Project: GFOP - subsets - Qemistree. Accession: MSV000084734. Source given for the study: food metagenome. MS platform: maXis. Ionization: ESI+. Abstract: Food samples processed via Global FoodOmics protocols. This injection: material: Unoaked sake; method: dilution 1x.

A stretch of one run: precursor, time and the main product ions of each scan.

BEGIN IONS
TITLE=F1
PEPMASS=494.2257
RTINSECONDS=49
116.0716 7
136.0752 18
171.0767 15
195.0774 11
196.0597 28
213.0859 13
230.1142 13
237.1229 100
238.1259 13
265.1172 19
END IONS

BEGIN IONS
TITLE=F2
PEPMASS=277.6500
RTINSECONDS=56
72.0817 10
110.0714 100
148.0863 8
166.0610 10
176.0815 29
194.0930 11
221.1026 20
239.1141 8
249.0992 13
267.1102 11
END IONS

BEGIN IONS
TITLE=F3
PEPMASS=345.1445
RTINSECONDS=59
84.0452 5
91.0558 11
119.0493 14
120.0512 7
130.0848 7
136.0749 100
137.0744 7
158.0977 6
183.1090 8
201.1247 5
END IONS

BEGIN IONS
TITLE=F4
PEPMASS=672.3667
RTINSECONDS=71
117.1011 10
211.1061 10
214.1177 12
228.1340 100
229.1380 10
247.1039 22
327.2034 65
328.2057 16
346.1712 13
426.2722 14
END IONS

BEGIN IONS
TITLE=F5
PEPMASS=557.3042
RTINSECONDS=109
116.0694 3
158.0909 13
159.0742 2
175.1190 8
197.1321 6
215.1154 13
308.1569 3
316.1615 11
326.1724 5
557.3042 100
END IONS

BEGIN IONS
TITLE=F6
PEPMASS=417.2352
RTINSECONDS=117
72.0827 6
86.0975 17
127.0867 7
142.0848 24
169.0981 7
172.0724 7
187.1077 100
188.1081 9
203.1390 16
215.1003 15
END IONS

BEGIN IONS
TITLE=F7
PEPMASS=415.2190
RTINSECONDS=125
70.0666 10
110.0704 5
159.0775 27
169.0620 7
187.0725 6
187.1098 11
229.1548 100
230.1581 10
END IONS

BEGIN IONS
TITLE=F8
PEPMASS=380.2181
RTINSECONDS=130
72.0827 39
123.0442 7
136.0770 29
147.0386 6
165.0542 29
171.1485 100
172.1521 7
182.0813 21
199.1426 12
282.1513 7
END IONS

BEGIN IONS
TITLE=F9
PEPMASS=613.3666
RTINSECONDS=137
211.1544 14
228.1811 5
470.3108 7
481.2759 5
498.3105 6
499.3084 5
516.3176 9
596.3384 12
597.3411 6
613.3669 100
END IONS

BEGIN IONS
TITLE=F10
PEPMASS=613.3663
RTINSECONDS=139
169.1305 7
197.1282 7
211.1543 13
369.2561 7
481.2757 7
498.3057 9
516.3041 7
596.3493 11
597.3378 7
613.3658 100
END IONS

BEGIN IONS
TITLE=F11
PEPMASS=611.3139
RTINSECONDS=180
175.1186 12
255.1446 14
256.1483 2
272.1715 100
273.1740 13
611.3132 30
END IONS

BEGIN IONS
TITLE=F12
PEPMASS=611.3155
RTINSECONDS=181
112.0868 3
140.0832 2
158.0922 3
175.1190 16
255.1438 13
272.1711 100
273.1744 13
274.1771 2
370.1730 4
611.3148 30
END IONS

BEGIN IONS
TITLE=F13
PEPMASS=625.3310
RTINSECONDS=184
255.1445 10
272.1711 11
393.9713 4
455.9872 3
477.9898 6
540.0060 12
558.0183 5
622.0286 100
623.0317 26
625.3303 35
END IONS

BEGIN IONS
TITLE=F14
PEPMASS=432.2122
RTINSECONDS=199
86.0969 42
110.0702 46
116.0700 100
172.1160 21
187.1076 27
199.1803 59
203.1028 70
217.1379 43
227.1749 26
252.1057 23
END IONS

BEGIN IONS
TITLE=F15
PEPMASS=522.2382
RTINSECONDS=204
120.0800 78
121.0831 8
150.0575 6
165.1008 48
186.0913 8
242.0794 14
247.1108 100
248.1130 17
259.1069 10
276.1334 12
END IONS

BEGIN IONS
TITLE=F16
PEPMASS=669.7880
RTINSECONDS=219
86.0976 23
155.0813 14
172.1098 15
187.1427 32
215.1407 12
224.1054 12
238.1186 15
245.1127 100
478.1437 48
622.0302 27
END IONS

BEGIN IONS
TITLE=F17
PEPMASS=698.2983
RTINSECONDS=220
143.1169 56
155.0802 15
171.1110 40
172.1104 20
224.1026 17
245.1125 100
246.1161 16
256.1275 15
311.1709 15
478.1431 51
END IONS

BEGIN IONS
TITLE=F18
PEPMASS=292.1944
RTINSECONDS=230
70.0666 24
84.0463 12
86.0971 85
130.0492 30
147.0753 17
199.1796 100
200.1824 7
227.1014 14
227.1760 31
244.1289 12
END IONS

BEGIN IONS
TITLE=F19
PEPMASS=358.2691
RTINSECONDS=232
86.0973 100
87.0950 5
199.1803 51
227.1745 6
245.1877 14
257.1864 6
END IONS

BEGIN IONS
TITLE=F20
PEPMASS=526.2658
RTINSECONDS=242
120.0804 100
166.0862 50
177.1004 16
205.0967 22
219.1485 58
223.1075 29
247.1406 11
262.1181 19
280.1279 15
427.1988 12
END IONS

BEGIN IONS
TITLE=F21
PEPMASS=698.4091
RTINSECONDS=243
86.0974 11
185.1280 10
187.1076 62
215.1020 45
300.1920 14
328.1863 90
329.1892 19
399.2239 100
400.2274 23
512.3077 21
END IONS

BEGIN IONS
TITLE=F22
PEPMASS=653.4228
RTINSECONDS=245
147.0746 13
156.1389 62
157.1394 13
213.1230 12
244.1286 100
269.2216 37
297.2155 39
338.2024 16
357.2120 11
410.3025 17
END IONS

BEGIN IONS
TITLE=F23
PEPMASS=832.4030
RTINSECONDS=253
120.0810 29
262.1187 14
272.1716 13
359.2038 22
441.2153 17
496.2639 14
589.7883 28
590.2905 21
779.3967 20
832.4019 100
END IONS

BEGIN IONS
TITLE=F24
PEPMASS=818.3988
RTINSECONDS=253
120.0811 83
217.0982 19
244.1658 19
262.1208 36
331.1949 19
382.1711 17
441.2145 31
575.7910 35
580.2671 17
818.4005 100
END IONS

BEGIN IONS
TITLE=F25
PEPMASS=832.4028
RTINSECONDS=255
120.0813 37
272.1725 13
359.2032 26
372.1940 12
486.2356 12
496.2614 12
589.7864 31
590.2875 17
779.3926 15
832.4024 100
END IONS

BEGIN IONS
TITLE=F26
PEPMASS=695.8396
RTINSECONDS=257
120.0807 100
207.1119 26
227.1754 25
244.1274 31
272.1707 30
346.1403 30
359.2021 41
447.2050 24
487.2587 26
550.2295 23
END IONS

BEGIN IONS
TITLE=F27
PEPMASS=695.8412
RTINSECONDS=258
120.0807 100
207.1136 28
227.1735 17
244.1267 24
272.1714 26
346.1383 21
359.2031 41
447.2048 16
487.2616 21
550.2254 15
END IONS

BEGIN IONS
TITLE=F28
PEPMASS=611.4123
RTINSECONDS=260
86.0958 3
158.0793 6
175.1077 31
176.1094 3
199.1814 19
227.1760 13
255.1318 7
272.1602 100
273.1625 15
385.2436 4
END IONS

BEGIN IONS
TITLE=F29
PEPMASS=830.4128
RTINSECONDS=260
120.0802 30
212.1007 20
269.1233 16
272.1719 32
386.2148 27
615.8157 15
644.3246 15
806.4029 46
807.4080 22
830.4123 100
END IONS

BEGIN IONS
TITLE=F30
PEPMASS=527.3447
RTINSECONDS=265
86.0972 21
159.0910 7
188.0913 100
189.0955 8
199.1808 65
200.1817 11
227.1754 62
301.1770 25
302.1503 12
302.1818 8
END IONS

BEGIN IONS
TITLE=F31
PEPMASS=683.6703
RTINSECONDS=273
120.0802 100
127.0877 16
197.1297 18
212.1037 31
269.1248 15
540.9296 16
598.2919 19
598.7908 15
655.3131 15
661.3397 31
END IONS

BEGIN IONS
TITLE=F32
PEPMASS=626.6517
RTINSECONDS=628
190.9009 13
414.9766 5
455.9944 5
539.9996 5
541.0075 14
542.0137 7
559.0224 8
623.0296 100
624.0385 74
625.0416 8
END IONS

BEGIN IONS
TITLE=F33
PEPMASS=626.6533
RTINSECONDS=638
190.8989 5
416.9765 5
456.9863 4
540.0139 5
541.0114 16
542.0063 6
559.0267 5
623.0331 100
624.0329 68
625.0309 7
END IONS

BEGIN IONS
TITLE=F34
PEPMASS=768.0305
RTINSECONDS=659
108.0858 12
389.2549 11
438.2870 16
467.3075 25
496.3366 19
554.3717 13
612.4113 11
612.9138 13
641.4351 13
768.0259 100
END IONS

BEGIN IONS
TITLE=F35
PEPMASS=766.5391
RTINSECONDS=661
380.2463 75
438.2898 73
447.2914 64
467.3097 100
496.3285 79
505.3375 62
525.3474 64
583.3893 61
612.4177 85
641.4372 70
END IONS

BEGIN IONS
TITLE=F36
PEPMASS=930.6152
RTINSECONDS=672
157.1217 4
200.1163 4
417.2468 3
475.2887 3
591.3676 3
649.4179 4
707.4564 3
765.5201 3
823.5312 3
930.6180 100
END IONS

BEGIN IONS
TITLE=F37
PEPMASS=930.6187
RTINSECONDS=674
87.0451 8
287.1869 4
475.2859 10
533.3248 7
591.3638 5
649.4091 4
708.4539 3
823.5399 4
928.1361 7
930.6180 100
END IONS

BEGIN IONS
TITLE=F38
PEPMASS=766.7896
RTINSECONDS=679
409.2666 69
438.2926 90
467.3097 91
496.3284 72
525.3510 96
554.3738 77
612.4183 100
641.4421 85
699.4862 65
728.4939 64
END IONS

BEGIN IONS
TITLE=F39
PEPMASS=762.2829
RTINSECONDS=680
380.2483 73
409.2658 78
438.2905 83
467.3087 74
493.3308 48
496.3318 100
525.3495 82
554.3716 49
612.4106 73
641.4321 52
END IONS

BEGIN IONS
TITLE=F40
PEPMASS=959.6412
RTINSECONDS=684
203.1291 3
475.2894 3
591.3709 3
649.4109 3
707.4531 5
765.4909 3
823.5419 4
824.5419 3
957.1669 4
959.6388 100
END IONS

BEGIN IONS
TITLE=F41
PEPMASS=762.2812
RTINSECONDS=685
380.2435 65
409.2680 73
415.9394 79
438.2861 93
467.3063 100
473.9769 78
525.3495 84
554.3718 80
612.4137 68
670.4549 69
END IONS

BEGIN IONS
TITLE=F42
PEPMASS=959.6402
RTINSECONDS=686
87.0442 5
115.0731 3
475.2868 5
533.3324 3
591.3710 7
649.4121 4
823.5406 4
957.1587 7
957.6569 5
959.6389 100
END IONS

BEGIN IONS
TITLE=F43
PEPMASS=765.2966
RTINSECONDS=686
409.2672 91
435.2872 81
454.9692 65
467.3112 100
473.9806 95
525.3472 76
554.3722 96
583.3964 86
612.4106 95
670.4551 76
END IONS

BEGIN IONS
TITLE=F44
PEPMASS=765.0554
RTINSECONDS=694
409.2675 97
415.9415 75
438.2905 98
467.3075 71
473.9818 72
493.3304 100
496.3288 78
554.3728 71
612.4150 75
670.4558 72
END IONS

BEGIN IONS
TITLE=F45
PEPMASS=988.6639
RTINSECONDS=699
87.0444 6
157.1196 5
200.1209 6
533.3219 6
591.3663 5
649.4207 9
707.4586 6
986.6808 11
988.6591 100
END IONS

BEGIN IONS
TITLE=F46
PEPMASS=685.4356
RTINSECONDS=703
176.0698 3
685.4384 100
END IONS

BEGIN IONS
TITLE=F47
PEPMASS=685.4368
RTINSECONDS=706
685.4365 100
END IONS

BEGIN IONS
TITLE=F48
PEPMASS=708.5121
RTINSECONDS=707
439.2037 10
495.2672 69
496.2722 20
551.3297 94
552.3344 33
607.3905 100
608.3970 42
609.3956 11
663.4526 70
664.4570 39
END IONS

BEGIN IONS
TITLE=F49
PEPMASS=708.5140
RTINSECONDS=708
439.1996 12
495.2665 77
496.2739 32
551.3292 89
552.3353 35
607.3920 100
608.3945 44
609.4034 13
663.4540 78
664.4548 38
END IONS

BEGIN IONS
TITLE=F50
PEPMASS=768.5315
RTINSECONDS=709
415.9386 25
438.2881 22
467.3108 20
496.3319 19
525.3492 22
554.3757 21
583.3936 23
612.4164 19
641.4343 16
768.5311 100
END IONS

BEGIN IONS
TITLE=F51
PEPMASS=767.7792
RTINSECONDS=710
438.2877 7
467.3074 6
496.3300 6
525.3516 6
554.3704 7
583.3915 5
612.4142 6
641.4329 6
670.4607 7
767.7784 100
END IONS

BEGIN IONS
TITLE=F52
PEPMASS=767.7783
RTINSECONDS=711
409.2668 7
438.2891 7
467.3094 8
493.3272 6
525.3507 5
554.3748 7
583.3923 7
583.8927 6
612.4128 8
767.7769 100
END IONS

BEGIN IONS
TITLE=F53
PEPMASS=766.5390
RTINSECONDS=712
101.0721 75
409.2674 87
435.2863 72
438.2907 81
467.3083 87
496.3294 100
525.3488 93
554.8685 76
583.3915 77
612.4123 89
END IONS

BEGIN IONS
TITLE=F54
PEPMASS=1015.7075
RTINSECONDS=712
438.2863 14
467.3115 13
554.3707 24
583.3907 14
641.9236 12
670.4541 13
699.4738 12
757.5156 12
969.6637 15
1015.7063 100
END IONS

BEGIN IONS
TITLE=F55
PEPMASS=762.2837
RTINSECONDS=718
409.2671 83
415.9438 81
438.2892 100
454.9656 69
467.8125 70
525.3597 79
554.3702 77
612.4163 71
641.4371 68
641.9357 63
END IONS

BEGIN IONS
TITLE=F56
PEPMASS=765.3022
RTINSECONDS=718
409.2666 89
435.2887 100
438.2875 82
467.3087 79
473.9827 79
496.3345 87
525.3542 96
554.3762 80
583.3945 93
612.4188 81
END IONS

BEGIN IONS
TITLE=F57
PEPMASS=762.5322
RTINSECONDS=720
380.2484 72
409.2667 83
435.2847 70
438.2875 85
473.9814 62
525.3504 100
554.8730 66
583.3936 62
641.4373 71
699.4741 73
END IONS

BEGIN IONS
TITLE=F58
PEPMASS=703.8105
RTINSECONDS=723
475.3004 42
495.2633 45
533.3239 46
607.4225 50
649.4152 69
690.1336 100
690.4648 77
END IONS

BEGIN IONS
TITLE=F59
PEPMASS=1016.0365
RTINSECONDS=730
99.0798 5
438.7845 6
467.3079 8
496.3267 12
525.8640 6
554.3710 8
554.8803 6
612.4114 7
641.4456 7
1016.0408 100
END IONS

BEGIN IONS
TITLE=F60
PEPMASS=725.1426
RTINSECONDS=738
226.9497 8
533.3226 8
685.4362 54
686.4396 25
687.4394 5
709.4810 12
709.8173 6
725.1484 100
END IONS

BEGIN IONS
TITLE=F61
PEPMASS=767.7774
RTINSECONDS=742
438.2900 5
467.3061 5
496.3314 6
554.3724 7
583.3912 5
583.8956 5
612.9153 6
641.4365 5
670.4512 4
767.7772 100
END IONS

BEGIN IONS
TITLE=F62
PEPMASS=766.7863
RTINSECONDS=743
409.2640 90
435.2870 82
438.2828 94
467.3069 98
496.3251 78
525.3543 100
525.8513 78
554.3686 94
583.3934 93
612.9137 77
END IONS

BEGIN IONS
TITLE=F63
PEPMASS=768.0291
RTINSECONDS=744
380.2431 5
409.2687 5
525.3531 7
554.3744 5
583.3941 7
612.4199 6
641.4352 5
641.9327 5
670.4534 5
768.0298 100
END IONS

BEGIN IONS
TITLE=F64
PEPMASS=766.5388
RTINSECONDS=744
186.1242 79
438.2900 100
467.3124 76
473.9829 71
554.3721 78
583.3945 88
583.8878 72
612.4127 73
612.9156 100
670.4532 79
END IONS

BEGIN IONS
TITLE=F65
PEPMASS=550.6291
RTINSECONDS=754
135.0021 3
176.0664 7
550.6310 100
END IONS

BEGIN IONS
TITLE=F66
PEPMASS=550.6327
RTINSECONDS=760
135.0000 5
175.0322 4
176.0686 7
298.3458 7
550.6324 100
END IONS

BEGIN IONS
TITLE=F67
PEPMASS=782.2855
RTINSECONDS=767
380.2448 7
525.3475 10
554.8724 8
583.8877 7
612.4062 10
767.5303 26
767.7706 20
768.0301 39
768.2800 17
782.2877 100
END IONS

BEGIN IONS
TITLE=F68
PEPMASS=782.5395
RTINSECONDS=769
467.3083 8
525.3502 8
554.3669 8
554.8799 7
641.4382 7
767.5256 17
767.7809 36
768.0294 25
768.2770 17
782.5398 100
END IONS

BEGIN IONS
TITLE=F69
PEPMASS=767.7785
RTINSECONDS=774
409.2665 4
438.7884 4
467.3119 4
473.9778 5
496.3340 4
554.3755 4
612.4147 4
641.4321 5
764.1813 5
767.7782 100
END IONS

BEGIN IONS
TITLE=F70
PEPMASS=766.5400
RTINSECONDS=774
380.2454 50
438.2863 58
467.3058 62
525.3477 57
554.3724 67
583.3947 48
763.5070 73
763.8448 100
764.1772 84
764.5163 51
END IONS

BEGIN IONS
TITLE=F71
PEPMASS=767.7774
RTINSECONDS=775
380.2478 4
409.2672 4
438.2909 5
467.3094 6
473.9760 4
512.6745 4
525.3501 5
554.3699 5
612.4110 5
767.7775 100
END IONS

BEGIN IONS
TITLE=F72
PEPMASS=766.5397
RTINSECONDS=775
409.2669 47
409.7672 38
438.2841 41
467.8109 50
583.3932 68
641.4328 40
763.5081 72
763.8395 100
764.1742 56
764.5114 59
END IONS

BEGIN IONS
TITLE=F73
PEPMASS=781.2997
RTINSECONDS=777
135.0036 23
409.2684 38
467.3073 28
612.4174 24
670.4608 25
728.9938 28
767.5308 50
767.7806 100
768.0360 60
768.2818 55
END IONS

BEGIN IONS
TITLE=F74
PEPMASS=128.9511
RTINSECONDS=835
86.0976 42
112.0287 62
113.9638 100
125.0012 33
127.0389 44
128.9506 87
END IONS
